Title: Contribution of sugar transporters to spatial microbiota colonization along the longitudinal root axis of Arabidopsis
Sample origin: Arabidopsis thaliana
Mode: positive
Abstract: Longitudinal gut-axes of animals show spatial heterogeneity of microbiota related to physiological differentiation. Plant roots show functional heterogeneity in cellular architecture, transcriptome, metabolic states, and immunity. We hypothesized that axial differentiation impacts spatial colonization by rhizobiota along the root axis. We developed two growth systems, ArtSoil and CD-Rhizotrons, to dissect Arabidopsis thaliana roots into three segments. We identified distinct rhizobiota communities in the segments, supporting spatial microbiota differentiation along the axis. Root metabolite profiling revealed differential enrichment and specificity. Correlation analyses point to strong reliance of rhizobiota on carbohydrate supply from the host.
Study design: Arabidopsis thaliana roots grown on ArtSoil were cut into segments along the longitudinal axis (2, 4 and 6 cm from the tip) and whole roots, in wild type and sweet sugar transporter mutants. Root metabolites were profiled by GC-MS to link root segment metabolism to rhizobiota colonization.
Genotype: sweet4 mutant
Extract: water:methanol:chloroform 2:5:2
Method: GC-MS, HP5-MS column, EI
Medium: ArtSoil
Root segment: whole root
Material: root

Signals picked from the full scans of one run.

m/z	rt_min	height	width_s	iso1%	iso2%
145.0	14.09	5.0e3	2	-	-
204.1	14.09	1.2e4	2	-	-
437.2	14.09	4.3e3	2	38	26
205.1	14.09	4.3e3	3	-	-
218.1	14.10	7.7e3	3	-	-
209.1	14.11	1.3e4	2	24	-
224.1	14.11	1.2e4	2	20	18
191.0	14.11	6.4e3	3	-	-
194.1	14.11	4.2e3	2	-	-
119.0	14.11	4.0e3	3	-	-
179.0	14.11	3.7e3	3	-	-
192.0	14.11	2.1e3	3	-	-
118.1	14.11	1.6e4	3	-	-
193.1	14.11	3.0e3	3	-	-
203.0	14.11	2.3e3	3	-	-
178.0	14.11	2.2e3	3	-	-
219.1	14.11	5.1e3	3	-	-
231.1	14.11	3.8e3	3	-	-
294.1	14.12	2.2e3	2	31	-
292.1	14.12	1.1e4	2	-	-
333.1	14.12	1.1e4	2	36	17
305.1	14.12	4.0e3	3	-	-
277.1	14.12	2.2e3	3	-	-
293.1	14.12	3.9e3	3	-	-
174.1	14.20	1.1e4	2	-	-
200.0	14.20	2.7e3	2	-	-
175.1	14.21	2.8e3	3	-	-
379.2	14.26	3.8e3	2	32	19
217.1	14.27	1.4e4	6	-	-
319.1	14.27	2.9e3	3	34	-
191.1	14.28	7.7e3	3	-	-
204.1	14.28	7.2e3	3	-	-
332.1	14.28	2.6e3	2	-	-
113.0	14.28	2.3e3	4	-	-
290.1	14.28	2.1e4	2	31	14
133.0	14.28	1.8e4	3	-	-
117.0	14.28	1.2e4	3	-	-
189.0	14.28	7.3e3	3	-	-
101.0	14.28	7.1e3	3	-	-
172.1	14.28	5.3e3	2	-	-
232.0	14.28	3.8e3	2	-	-
288.1	14.28	3.0e3	2	-	-
119.0	14.28	2.8e3	4	-	-
145.1	14.28	2.6e3	2	-	-
99.0	14.28	2.3e3	3	-	-
228.0	14.28	2.3e3	2	-	-
246.1	14.29	1.7e4	3	-	-
103.0	14.29	1.3e4	4	-	-
231.1	14.29	1.2e4	2	-	-
89.0	14.29	1.1e4	2	14	-
247.1	14.29	7.5e3	4	28	10
218.1	14.29	6.2e3	4	-	-
205.1	14.29	5.2e3	6	-	-
176.0	14.29	5.0e3	2	-	-
156.0	14.29	4.2e3	2	-	-
264.1	14.29	4.0e3	2	30	18
258.0	14.29	4.0e3	2	-	-
230.0	14.29	3.7e3	2	-	-
244.1	14.29	3.6e3	3	-	-
163.0	14.29	3.5e3	3	15	-
214.0	14.29	3.3e3	2	-	-
190.0	14.29	2.8e3	3	-	-
216.1	14.29	2.4e3	2	-	-
118.0	14.29	2.3e3	4	-	-
200.0	14.29	2.2e3	2	-	-
143.0	14.29	8.7e3	3	19	-
116.0	14.29	5.7e3	3	-	-
257.1	14.29	4.0e3	3	-	-
272.0	14.29	2.5e3	2	-	-
233.0	14.29	2.3e3	2	-	-
215.0	14.29	2.3e3	3	-	-
259.0	14.29	2.2e3	3	-	-
285.0	14.29	2.1e3	2	-	-
256.0	14.31	2.1e3	3	-	-
243.1	14.31	4.8e3	3	-	-
203.0	14.31	2.6e3	4	-	-
335.1	14.32	7.9e3	2	25	18
275.1	14.32	2.4e3	3	-	-
211.0	14.33	3.5e3	2	23	-
279.1	14.36	5.6e3	2	30	-
192.0	14.37	2.7e3	2	-	-
221.1	14.39	8.2e3	2	-	-
281.0	14.39	3.5e3	2	31	24
295.1	14.39	2.9e3	2	-	-
222.0	14.39	2.3e3	2	-	-
159.0	14.39	3.7e3	2	-	-
175.0	14.39	3.4e3	3	-	-
335.1	14.39	5.7e3	2	-	-
219.1	14.39	4.6e3	2	-	-
271.1	14.39	3.1e3	2	-	-
242.0	14.39	2.7e3	2	-	-
336.1	14.40	2.3e3	2	-	-
307.1	14.40	3.3e3	2	-	-
345.1	14.42	2.7e3	3	-	-
156.0	14.44	2.3e3	3	-	-
129.0	14.44	1.9e4	2	-	-
213.1	14.44	1.4e4	2	24	-
227.1	14.44	3.7e3	1	-	-
84.0	14.44	3.0e3	3	-	-
202.0	14.44	2.4e3	2	-	-
241.1	14.46	4.1e3	2	-	-
179.0	14.48	1.3e4	2	22	8
208.0	14.48	2.2e3	2	-	-
157.0	14.50	1.7e4	2	17	-
316.1	14.50	1.4e4	2	29	13
245.1	14.50	7.0e3	2	-	-
246.1	14.51	3.7e3	2	-	-
288.1	14.51	2.5e3	3	-	-
231.1	14.53	3.4e3	4	-	-
172.1	14.53	5.5e3	2	-	-
216.1	14.53	2.2e3	2	-	-
277.1	14.53	1.3e4	2	28	16
364.2	14.53	8.3e3	2	38	16
263.1	14.53	3.4e3	2	-	-
242.0	14.53	2.9e3	2	-	-
202.0	14.53	2.5e3	3	-	-
262.1	14.53	2.1e3	3	-	-
291.1	14.54	2.9e3	2	-	-
335.1	14.54	4.9e3	2	30	-
177.0	14.58	2.3e3	3	-	-
305.1	14.59	2.0e4	2	-	-
129.0	14.59	1.9e4	2	-	-
365.2	14.59	1.1e4	2	33	19
293.1	14.59	9.2e3	2	-	-
306.1	14.59	7.1e3	2	-	-
301.1	14.59	4.9e3	2	-	-
294.1	14.59	4.0e3	2	23	-
375.1	14.59	3.9e3	2	-	-
406.1	14.59	2.2e3	2	-	-
466.2	14.59	2.1e3	2	-	-
220.1	14.59	1.3e4	2	-	-
229.1	14.59	8.7e3	2	-	-
89.0	14.59	7.8e3	3	-	-
221.1	14.59	7.3e3	2	-	-
345.1	14.59	5.3e3	2	37	-
169.0	14.59	3.9e3	2	-	-
163.0	14.59	3.9e3	2	18	-
233.0	14.59	3.8e3	2	-	-
361.1	14.59	3.7e3	2	-	-
271.1	14.59	3.4e3	2	-	-
119.0	14.59	3.2e3	4	-	-
222.0	14.59	2.2e3	2	-	-
117.0	14.59	2.1e4	2	-	-
319.1	14.59	1.7e4	2	31	18
191.1	14.59	1.6e4	2	19	12
335.1	14.59	9.9e3	2	29	12
435.2	14.59	7.7e3	2	29	21
85.0	14.59	7.0e3	2	-	-
71.0	14.59	4.6e3	3	-	-
304.1	14.59	3.8e3	2	-	-
208.1	14.59	3.2e3	2	-	-
291.1	14.59	3.0e3	3	-	-
128.0	14.59	2.9e3	3	-	-
197.0	14.59	2.8e3	2	-	-
170.0	14.59	2.8e3	2	-	-
227.0	14.59	2.6e3	2	-	-
132.0	14.60	1.9e4	2	-	-
99.0	14.60	1.9e4	2	-	-
101.0	14.60	1.8e4	2	-	-
159.0	14.60	1.6e4	2	-	-
259.1	14.60	1.6e4	2	-	-
246.1	14.60	1.4e4	2	-	-
158.0	14.60	1.3e4	2	-	-
203.1	14.60	1.3e4	2	-	-
318.1	14.60	1.3e4	2	-	-
242.1	14.60	1.3e4	2	-	-
102.0	14.60	1.2e4	2	-	-
115.0	14.60	1.2e4	2	-	-
143.0	14.60	1.2e4	2	-	-
260.1	14.60	1.0e4	2	-	-
215.1	14.60	1.0e4	2	-	-
231.1	14.60	1.0e4	2	-	-
175.1	14.60	9.9e3	2	-	-
86.0	14.60	9.2e3	2	-	-
186.1	14.60	8.6e3	2	-	-
200.1	14.60	8.4e3	2	-	-
257.1	14.60	8.0e3	2	-	-
230.1	14.60	8.0e3	2	-	-
84.0	14.60	7.8e3	2	-	-
329.1	14.60	7.6e3	1	-	-
303.1	14.60	7.3e3	2	-	-
216.1	14.60	7.0e3	2	-	-
70.0	14.60	6.0e3	2	-	-
160.0	14.60	5.8e3	2	-	-
141.0	14.60	5.4e3	2	-	-
142.0	14.60	5.4e3	3	-	-
155.0	14.60	5.3e3	2	-	-
214.1	14.60	5.0e3	2	-	-
289.1	14.60	4.9e3	2	-	-
144.0	14.60	4.7e3	2	-	-
118.0	14.60	4.4e3	2	-	-
113.0	14.60	4.2e3	3	-	-
232.1	14.60	4.0e3	2	-	-
241.0	14.60	3.8e3	2	-	-
87.0	14.60	3.8e3	2	-	-
185.0	14.60	3.6e3	2	-	-
161.0	14.60	3.3e3	2	-	-
176.0	14.60	3.2e3	2	-	-
135.0	14.60	3.2e3	3	-	-
341.1	14.60	3.0e3	2	-	-
